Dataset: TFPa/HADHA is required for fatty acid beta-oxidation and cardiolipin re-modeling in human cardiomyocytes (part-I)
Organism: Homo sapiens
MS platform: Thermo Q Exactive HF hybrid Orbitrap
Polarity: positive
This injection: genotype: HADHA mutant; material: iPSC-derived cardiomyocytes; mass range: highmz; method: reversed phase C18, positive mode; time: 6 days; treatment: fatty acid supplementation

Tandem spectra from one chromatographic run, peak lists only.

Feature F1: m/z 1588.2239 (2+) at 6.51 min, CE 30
74.4776|4
85.9279|5
86.0965|29
145.6542|4
146.9820|28
147.4752|5
167.4706|5
184.0737|18
242.1887|5
295.9178|5
304.1878|9
304.2277|10
652.5989|100
653.6047|62
712.3655|7
774.5341|9
776.5965|57
777.5955|45
835.6686|61
836.6710|54
1588.2296|41

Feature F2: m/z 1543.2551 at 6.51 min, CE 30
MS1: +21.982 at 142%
86.0966|9
125.0001|4
184.0734|100
304.2031|5
813.6881|9

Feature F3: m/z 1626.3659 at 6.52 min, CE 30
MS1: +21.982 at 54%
86.0965|10
104.1070|2
124.9999|6
184.0734|100
185.0770|5
813.6863|5
814.6873|4

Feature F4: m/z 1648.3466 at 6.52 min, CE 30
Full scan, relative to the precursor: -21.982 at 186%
72.6197|2
86.0965|30
92.8485|3
92.9597|2
146.9818|25
198.0894|4
304.2224|5
612.6111|2
652.5996|73
653.6029|57
776.4398|3
776.5937|51
777.5961|39
835.6652|100
836.6697|96

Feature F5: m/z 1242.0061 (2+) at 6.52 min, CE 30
70.4537|2
71.0730|2
72.5084|2
86.0965|25
146.9818|23
271.8738|2
304.1949|10
304.2383|3
652.6016|100
653.6039|35
654.6088|4
776.4414|4
776.5919|76
777.5971|24
835.6651|96
836.6708|39
837.6724|4
1203.5222|2
1649.3049|8

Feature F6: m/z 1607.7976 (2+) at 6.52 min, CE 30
82.7959|3
83.3333|4
86.0964|31
87.2265|4
92.3736|3
98.5842|3
118.0787|4
140.4376|3
146.9823|13
169.5195|3
184.0735|100
304.1908|8
304.2294|8
413.3306|4
626.5818|5
652.6002|55
653.6026|22
750.5780|5
776.5910|33
777.5912|22
809.6453|7
813.6881|7
835.6639|40
836.6705|26
1649.3232|5

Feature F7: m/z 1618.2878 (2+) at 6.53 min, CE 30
75.3177|5
86.0964|28
94.1707|6
126.1007|5
130.5361|5
146.9820|23
177.0544|6
184.0735|24
184.1088|6
210.5019|6
262.9927|6
304.1963|22
543.7991|5
652.5998|100
653.5995|34
776.5939|81
777.5942|28
820.5726|22
835.6616|92
836.6642|29
1284.2552|6
1589.0635|7

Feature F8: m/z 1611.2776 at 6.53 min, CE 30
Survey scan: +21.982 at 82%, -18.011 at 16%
86.0965|11
124.9996|4
184.0734|100
304.1938|3
652.6008|6
653.6003|4
776.5877|4
813.6796|7
835.6629|4
836.6630|4

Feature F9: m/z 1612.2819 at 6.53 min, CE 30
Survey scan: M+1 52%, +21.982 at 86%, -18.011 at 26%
86.0964|13
125.0000|5
184.0735|100
185.0767|6
304.2158|7
652.5974|2
712.9833|2
813.6805|4
814.6825|3
835.6666|2

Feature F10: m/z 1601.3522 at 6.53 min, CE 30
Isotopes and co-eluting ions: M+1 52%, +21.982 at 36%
86.0964|11
124.9999|7
184.0734|100
185.0770|5
787.6703|2
788.6702|2
813.6809|3
814.6929|2
1601.3594|2

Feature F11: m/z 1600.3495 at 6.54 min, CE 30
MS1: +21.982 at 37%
86.0965|10
125.0000|5
184.0733|100
787.6685|5
813.6843|5
1600.3440|2

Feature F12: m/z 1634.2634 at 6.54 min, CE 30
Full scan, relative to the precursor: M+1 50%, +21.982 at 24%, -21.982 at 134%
75.3882|4
86.0964|30
91.8289|4
104.1070|5
116.9842|4
124.8380|4
128.3359|4
137.8837|3
146.9822|30
184.0736|34
205.1197|4
227.3574|5
304.1941|20
393.2845|4
454.2277|4
464.6518|4
501.8959|5
652.6002|81
653.6018|61
669.8300|5
713.2888|7
776.5919|54
777.5963|53
809.6403|4
835.6647|100
836.6759|78
1468.3369|4

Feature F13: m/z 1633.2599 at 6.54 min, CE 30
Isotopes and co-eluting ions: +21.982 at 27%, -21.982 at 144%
78.4532|3
78.5504|3
86.0966|29
102.8270|3
104.1068|3
146.9818|18
184.0738|19
304.1911|5
317.1129|3
536.0131|3
612.6029|5
652.6008|93
720.2845|4
776.4672|3
776.5942|59
835.6686|100
1598.7815|3

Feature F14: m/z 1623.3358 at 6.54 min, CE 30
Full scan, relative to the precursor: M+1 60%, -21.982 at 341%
71.0730|8
78.4260|4
78.6075|5
86.0965|71
132.2516|4
146.9817|54
184.0731|29
198.0889|6
288.1544|4
304.2077|26
626.5846|82
627.5864|65
652.6003|100
653.6024|83
713.1663|5
750.5818|60
751.5798|44
776.5952|57
777.5945|49
809.6507|59
810.6487|76
819.5976|6
835.6644|85
836.6668|78

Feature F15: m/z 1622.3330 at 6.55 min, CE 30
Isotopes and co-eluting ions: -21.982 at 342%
70.6249|3
71.0731|3
86.0964|40
95.2566|3
124.1824|2
142.2997|3
146.9819|30
158.9728|2
184.0737|15
198.0896|3
304.2274|9
372.9081|3
565.1566|3
606.6392|3
626.5854|75
652.5993|100
653.5974|3
712.1839|4
750.5772|52
776.5914|59
777.5958|3
809.6528|76
835.6669|89
836.6655|3
1226.4672|3
1296.4406|3
1431.4857|3
1503.1307|3

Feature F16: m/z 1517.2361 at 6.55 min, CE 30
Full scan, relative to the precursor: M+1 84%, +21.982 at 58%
86.0965|4
184.0733|100
292.3295|2
304.2073|11
330.6310|2
629.0063|2
640.9204|2
710.4995|2
787.6628|8

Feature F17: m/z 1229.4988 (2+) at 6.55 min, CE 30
74.4727|2
86.0964|40
92.8482|3
92.8541|3
146.9817|27
149.1870|3
163.1427|3
198.0891|3
221.7520|3
304.2146|15
383.5854|3
485.3615|4
626.5863|42
627.5865|18
652.5997|100
653.6019|34
750.5726|31
751.5745|11
776.5923|69
777.5900|21
809.6506|48
810.6497|24
835.6661|99
836.6694|39
1623.2979|4

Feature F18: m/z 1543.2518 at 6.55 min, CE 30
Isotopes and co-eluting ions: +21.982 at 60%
86.0966|7
125.0002|3
184.0734|100
304.2072|4
813.6828|8

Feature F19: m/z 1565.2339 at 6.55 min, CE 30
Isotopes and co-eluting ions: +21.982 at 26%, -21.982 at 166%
71.0729|2
77.8356|2
86.0965|19
92.8482|3
115.8670|2
146.9821|17
184.0736|13
282.5146|2
304.2023|12
626.5807|3
652.6005|71
712.6689|3
776.5921|50
809.6373|3
835.6657|100

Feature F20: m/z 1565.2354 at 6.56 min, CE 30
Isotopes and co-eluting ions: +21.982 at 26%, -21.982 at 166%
72.3231|3
84.7328|3
86.0964|41
127.7042|3
146.9814|31
184.0734|27
304.1928|8
304.2339|6
412.0865|3
652.5997|75
653.6035|54
737.8662|4
750.5532|4
776.5942|55
777.5953|51
835.6663|100
836.6702|87
866.1785|4
978.6947|3

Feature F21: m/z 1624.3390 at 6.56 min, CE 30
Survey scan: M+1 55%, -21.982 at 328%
71.0727|8
86.0964|88
146.9819|64
149.2784|7
184.0734|76
198.0883|7
304.2173|29
612.6102|9
626.5889|45
627.5842|58
628.5877|29
652.5969|68
653.6044|91
654.6036|29
710.6732|11
750.5723|31
751.5806|69
752.5813|30
776.5903|42
777.5937|52
778.5895|26
809.6503|51
810.6506|80
811.6510|44
835.6650|74
836.6698|100
837.6692|57
868.7513|7

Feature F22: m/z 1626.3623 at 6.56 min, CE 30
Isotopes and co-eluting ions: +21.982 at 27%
86.0965|10
104.1071|2
124.9999|7
184.0733|100
185.0770|5
813.6843|6
814.6870|6

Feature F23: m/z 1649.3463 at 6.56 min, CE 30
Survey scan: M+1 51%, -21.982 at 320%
71.0731|5
72.5085|2
86.0965|40
92.8484|3
146.9817|28
198.0892|6
304.1921|6
612.6072|3
652.5999|100
653.6039|73
776.5916|60
777.5968|44
835.6666|71
836.6691|73
1649.3522|9

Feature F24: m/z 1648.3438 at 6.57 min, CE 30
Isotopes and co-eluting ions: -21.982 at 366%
71.0732|3
72.5082|2
86.0965|19
92.8477|3
146.9818|13
198.0890|4
304.2227|4
612.6024|3
652.6000|70
776.5933|47
835.6662|100
1648.3323|6

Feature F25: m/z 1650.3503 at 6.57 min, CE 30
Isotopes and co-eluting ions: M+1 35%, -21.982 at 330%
70.7431|4
71.0730|5
83.3013|3
86.0964|60
87.0999|6
111.4537|3
139.1613|4
141.5739|3
146.9819|49
198.0898|5
204.9414|3
304.2075|15
612.5981|5
652.6008|73
653.6042|100
654.6066|42
776.5948|40
777.5970|57
778.5975|29
835.6654|64
836.6691|96
837.6710|59

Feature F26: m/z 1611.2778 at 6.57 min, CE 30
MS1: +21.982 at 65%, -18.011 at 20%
86.0964|11
124.9998|4
184.0734|100
304.1963|4
652.6020|5
710.4755|2
813.6882|8
835.6578|4

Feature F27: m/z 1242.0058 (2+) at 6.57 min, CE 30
86.0964|24
92.8483|3
146.9816|16
304.2050|9
652.6007|70
653.6031|25
776.5925|60
777.5942|22
835.6656|100
836.4911|2
836.6688|47
1648.3019|6
1649.2994|8
1812.7919|2

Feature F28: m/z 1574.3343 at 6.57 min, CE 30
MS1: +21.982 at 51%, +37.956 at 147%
86.0965|8
124.9997|6
184.0734|100
304.2009|4
787.6743|9

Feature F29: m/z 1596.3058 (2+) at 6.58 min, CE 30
70.1728|4
70.2929|5
78.1145|5
78.8828|5
86.0965|28
137.1441|4
146.9816|10
166.8446|5
184.0738|65
185.0768|7
253.3754|5
253.4117|6
304.2131|24
626.5836|84
652.5947|9
657.5818|58
750.5779|91
776.5842|8
809.6507|100
835.6617|10

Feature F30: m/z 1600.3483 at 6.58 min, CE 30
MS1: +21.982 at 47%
86.0965|11
124.9999|7
184.0733|100
185.0769|6
787.6702|3
788.6758|3
813.6879|4
814.6877|3

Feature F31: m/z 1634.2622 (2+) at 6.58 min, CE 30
86.0965|39
88.0082|5
98.1568|6
133.5965|6
146.9817|29
184.0733|31
205.7718|6
223.1202|6
260.7211|6
280.9581|6
304.2204|12
550.9592|6
626.5841|6
652.6021|93
653.6033|61
710.3303|7
776.5948|68
777.6011|42
835.6671|100
836.6700|100
1347.6600|9
1514.9623|6
2062.9509|7

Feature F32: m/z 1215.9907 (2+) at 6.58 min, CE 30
71.0726|5
86.0966|47
99.0650|5
146.9816|38
206.3210|4
250.5874|5
304.1837|5
304.2211|18
626.5843|97
627.5830|27
652.5988|48
653.6042|11
750.5775|81
751.5727|23
776.5909|38
777.5916|11
809.6486|100
810.6511|49
835.6652|54
836.6626|26
1623.2844|6

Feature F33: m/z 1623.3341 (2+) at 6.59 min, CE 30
70.3072|3
71.0729|6
71.3761|3
86.0965|52
99.6590|2
146.9819|32
180.3635|3
184.0739|6
198.0895|10
304.1971|14
613.6136|3
626.5841|58
627.5878|51
652.4883|4
652.6003|72
653.6029|57
713.1968|4
750.5757|60
751.5795|47
776.5909|61
777.5976|49
809.6512|100
810.6510|85
811.6489|3
835.6662|99
836.6685|92
1623.3287|85
1812.5476|3

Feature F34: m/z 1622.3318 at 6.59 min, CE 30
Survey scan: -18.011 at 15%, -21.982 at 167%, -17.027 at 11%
71.0730|3
86.0965|48
122.6992|2
146.9818|38
184.0727|6
198.0891|3
198.9961|2
302.4489|3
304.2072|12
415.6260|3
626.4668|3
626.5846|77
652.5999|87
653.6051|3
710.3816|4
750.4413|4
750.5768|55
776.5930|61
809.6487|85
835.6662|100

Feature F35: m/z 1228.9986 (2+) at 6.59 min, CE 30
71.0731|3
86.0965|29
92.8481|3
146.9821|28
184.0737|3
198.0902|3
304.1914|4
304.2289|5
626.5850|35
627.5873|12
652.6004|70
653.6047|25
710.5161|3
750.5797|28
751.5734|9
776.5930|51
777.6055|20
809.6521|53
810.6541|20
835.6652|100
836.6691|46
837.6634|3
1271.6315|2
1497.4471|2
1622.2937|3
1623.3049|4
1624.2632|3
1649.3162|3

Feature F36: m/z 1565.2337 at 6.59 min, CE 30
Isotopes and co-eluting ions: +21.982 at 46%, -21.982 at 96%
78.2394|7
84.3650|9
86.0963|17
115.9038|6
146.9819|29
184.0744|10
202.7132|7
219.5078|8
304.2190|35
598.1824|8
614.7233|7
626.5852|13
652.5955|60
706.9307|7
712.3950|13
760.9482|8
776.5818|48
809.6493|14
835.6642|100
1016.0534|8
1412.9232|7

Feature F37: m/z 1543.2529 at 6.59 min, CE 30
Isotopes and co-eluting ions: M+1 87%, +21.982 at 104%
86.0964|13
101.4664|4
151.5944|3
159.6573|3
184.0734|100
200.0736|4
304.2269|13
710.5287|5

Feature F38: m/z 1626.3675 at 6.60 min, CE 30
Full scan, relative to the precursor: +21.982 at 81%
86.0963|11
104.1070|3
125.0000|5
146.9820|3
184.0733|100
304.1971|3
626.5837|4
809.6484|3
813.6827|12
836.6700|2

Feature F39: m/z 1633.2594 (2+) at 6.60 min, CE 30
72.0806|6
76.2093|6
76.2370|5
86.0965|7
106.8490|6
115.1913|5
146.9810|7
184.0739|31
212.9726|6
269.5879|6
304.2302|16
636.1575|6
652.5994|52
776.5870|35
835.6650|100
969.2852|7
1053.3632|7
1226.8159|8
1499.7511|7
2458.0911|7
2835.9106|7
2986.4561|7

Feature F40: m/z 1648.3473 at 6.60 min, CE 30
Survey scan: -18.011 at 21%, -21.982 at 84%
86.0965|47
94.4807|6
99.8811|5
146.9819|24
304.2144|32
330.0684|5
626.5779|8
652.6010|93
653.6038|73
713.4666|8
776.5934|50
777.5910|38
835.6642|100
836.6699|76
1245.9912|7

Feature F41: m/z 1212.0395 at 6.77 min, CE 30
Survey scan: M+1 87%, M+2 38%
304.2135|7
617.5114|100

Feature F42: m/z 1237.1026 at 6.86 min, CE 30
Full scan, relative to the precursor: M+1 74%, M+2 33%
143.1897|2
205.1393|2
213.8135|2
304.2223|5
589.6778|2
616.5635|100
642.5741|4
643.5226|19
819.1986|2

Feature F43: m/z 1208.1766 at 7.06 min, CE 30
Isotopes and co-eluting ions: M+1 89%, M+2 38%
615.5799|100

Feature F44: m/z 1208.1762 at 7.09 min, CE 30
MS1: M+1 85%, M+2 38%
615.5796|100

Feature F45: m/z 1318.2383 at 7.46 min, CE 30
304.2042|6
670.6111|100

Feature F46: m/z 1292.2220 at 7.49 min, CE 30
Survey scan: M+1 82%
304.2133|10
350.8281|2
644.5950|54
670.6105|100

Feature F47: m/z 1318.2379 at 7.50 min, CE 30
304.2213|4
670.6106|100

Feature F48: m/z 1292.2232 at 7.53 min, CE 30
83.8720|2
93.1308|2
181.0471|2
304.2017|10
644.5969|54
670.6102|100
710.7985|4
1090.5411|3

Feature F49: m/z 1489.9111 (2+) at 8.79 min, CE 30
104.6369|3
107.9042|3
138.4007|3
165.5402|4
167.1484|3
179.6926|3
210.6363|3
232.0906|3
238.1051|3
258.1246|4
259.6275|3
260.9313|4
278.9415|12
300.9224|6
304.2040|15
461.2050|17
571.1819|14
597.1975|37
619.1768|23
631.6817|3
797.4653|5
873.4038|42
899.4123|44
1107.4982|3
1489.9064|100

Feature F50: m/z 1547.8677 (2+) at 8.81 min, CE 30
80.0600|14
95.3698|13
103.8796|14
139.6600|13
155.8965|15
291.4028|17
431.8152|13
461.2018|18
571.1784|21
597.1929|59
619.1743|58
756.6866|18
765.5375|14
873.3942|64
899.4109|100
1489.8973|62
1547.8611|99
2989.3916|18

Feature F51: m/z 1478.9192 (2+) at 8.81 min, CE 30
81.0697|19
198.9744|25
278.9406|100
296.9502|24
300.2582|12
304.2111|56
461.2035|51
573.4844|23
597.1935|50
599.4988|14
600.4981|12
619.1766|17
710.6733|14
851.4192|14
869.4199|46
873.3940|71
895.4424|39
899.4113|72
1467.9536|93
1468.9050|69
1469.2936|13
1489.9131|100
1490.8967|93
2123.0825|15
2612.9966|16
2675.8696|13
2876.1460|15
2926.7800|12
